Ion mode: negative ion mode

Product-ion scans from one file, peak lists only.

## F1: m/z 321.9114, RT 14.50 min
strong (>30%): 243.8804 261.8903
medium (5-30%): 79.2756 90.0053 95.1714 98.6834 115.4252 120.2398 124.3750 172.5269 173.2297 175.2721 222.4793 257.4538

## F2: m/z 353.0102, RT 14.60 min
strong (>30%): 265.0309 270.9255 309.0203 353.0101
medium (5-30%): 100.1004 135.0903 252.9153 314.7400 328.7213
weak (<5%): 85.1027 137.0398

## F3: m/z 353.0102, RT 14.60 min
strong (>30%): 265.0309 270.9255 309.0203 353.0101
medium (5-30%): 100.1004 135.0903 252.9153 314.7400 328.7213
weak (<5%): 85.1027 137.0398

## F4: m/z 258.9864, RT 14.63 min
strong (>30%): 198.9664
medium (5-30%): 80.6385 110.5179 112.3389 160.7917 204.4890 227.7403

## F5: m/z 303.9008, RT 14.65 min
strong (>30%): 141.0171 243.8787 261.8897
medium (5-30%): 196.1069

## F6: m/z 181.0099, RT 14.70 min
strong (>30%): 120.9889 181.0099
medium (5-30%): 93.9071 99.0596 155.0985 169.8864

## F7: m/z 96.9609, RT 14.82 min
strong (>30%): 78.9594 96.9609
medium (5-30%): 79.9578

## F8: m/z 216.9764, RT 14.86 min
strong (>30%): 174.9923
medium (5-30%): 156.9552 198.9658

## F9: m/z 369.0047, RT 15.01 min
strong (>30%): 369.0044
medium (5-30%): 87.0660 91.1088 253.8757 356.7239 364.4094 366.3278

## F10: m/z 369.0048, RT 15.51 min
strong (>30%): 369.0040
medium (5-30%): 81.0470 92.6560 92.6590 108.1536 132.3546 251.0147 266.4134

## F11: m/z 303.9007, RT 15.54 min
strong (>30%): 141.0168 261.8896
medium (5-30%): 96.0638 96.9690 154.1067

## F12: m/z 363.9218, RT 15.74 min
strong (>30%): 243.8795 261.8899
medium (5-30%): 77.9804 115.9842 163.9134 168.8445 197.8147 284.9618 303.9005 345.8565
